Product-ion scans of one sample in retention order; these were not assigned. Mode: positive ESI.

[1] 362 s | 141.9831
strong (>30%): 79.0181 88.0232
medium (5-30%): 56.9653 70.0128 113.9637
weak (<5%): 72.9373 90.9476 97.0284 118.9674 131.9744

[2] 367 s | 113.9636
strong (>30%): 71.0293 80.0345
medium (5-30%): 72.9373 90.0007 90.9476 91.0007 99.0059 100.0060
weak (<5%): 100.0243 108.9582

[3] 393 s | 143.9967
strong (>30%): 79.0180 88.0231
medium (5-30%): 56.9652 70.0127 84.9597 121.9660 122.0191
weak (<5%): 62.9294 97.0283 102.9701

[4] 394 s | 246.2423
strong (>30%): 124.0871 176.9723 246.2426
medium (5-30%): 106.0861 128.9506 146.9610 194.9833
weak (<5%): 186.8014 204.9661 223.8405

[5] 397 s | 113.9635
strong (>30%): 71.0293 80.0345
medium (5-30%): 72.9373 90.0008 90.9476 91.0008 99.0060 100.0058
weak (<5%): 96.0807 100.0242

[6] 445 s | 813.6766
strong (>30%): 184.0732
medium (5-30%): 86.0965 185.0771 186.0776
weak (<5%): 60.0812 87.0997 104.1070 124.9998

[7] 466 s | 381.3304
strong (>30%): 381.3298
medium (5-30%): 129.0476 145.0430
weak (<5%): 52.0452 61.0657 90.8623 139.9758 273.0883 363.3200

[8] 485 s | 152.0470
strong (>30%): 88.0042 97.0095
medium (5-30%): 89.0019 98.0071 100.0143 111.0201 115.9640 133.9744 138.9799 152.0472

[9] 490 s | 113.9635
strong (>30%): 71.0293 80.0344
medium (5-30%): 59.0608 72.9373 90.0007 91.0005 99.0059 100.0057 100.0240
weak (<5%): 90.9475

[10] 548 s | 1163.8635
strong (>30%): 146.9816 184.0734
medium (5-30%): 86.0965
weak (<5%): 83.0856 125.0002 185.0765 758.7065 818.7083 938.3187 1024.7844

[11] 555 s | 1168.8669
strong (>30%): 86.0965 146.9817 184.0733
medium (5-30%): 185.0763
weak (<5%): 91.9294 124.9994 619.9937 757.2886 1028.6112 1054.7811

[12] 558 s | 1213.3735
strong (>30%): 86.0964 146.9817 184.0731
weak (<5%): 81.0701 96.0146 125.0002 156.8953 198.0883 222.1095 649.5271

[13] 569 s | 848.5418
strong (>30%): 86.0964 146.9816 184.0732
weak (<5%): 71.0731 124.9999 185.0772 305.0320 402.4634 679.3460 721.4789

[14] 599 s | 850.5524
strong (>30%): 86.0965 146.9815 184.0732
medium (5-30%): 91.9279 124.9999 185.0762 599.4999 782.5680
weak (<5%): 723.4879 760.4595

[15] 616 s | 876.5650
strong (>30%): 146.9815 184.0730
medium (5-30%): 86.0967 349.6547 625.5174 749.5162 808.5737

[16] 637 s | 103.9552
strong (>30%): 59.0608 60.0811 62.9294
medium (5-30%): 58.0656

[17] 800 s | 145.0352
strong (>30%): 84.9598 121.9662 122.0192
medium (5-30%): 62.9294 97.0076 102.9703 120.9809
weak (<5%): 56.9652 103.9554 118.9674

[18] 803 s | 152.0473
strong (>30%): 59.0735 88.0042 111.9684 152.0472
medium (5-30%): 58.0656 70.9421 84.9597 100.0243 128.0193 129.9790

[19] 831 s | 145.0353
strong (>30%): 84.9598 102.9703 122.0193
medium (5-30%): 97.0077 120.9809 121.9662
weak (<5%): 56.9653 62.9295 85.9633 118.9675

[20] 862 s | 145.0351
strong (>30%): 84.9597 122.0191
medium (5-30%): 97.0076 102.9702 120.9807 121.9661
weak (<5%): 56.9652 62.9294 85.9631 138.9911

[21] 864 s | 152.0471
strong (>30%): 59.0734 152.0471
medium (5-30%): 58.0656 97.0090 100.0245 105.0033 111.9683 128.0191 129.9788 146.0293

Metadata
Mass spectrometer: Q Exactive
This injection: method: Kinetex 1.3 um C18; run type: blank
Data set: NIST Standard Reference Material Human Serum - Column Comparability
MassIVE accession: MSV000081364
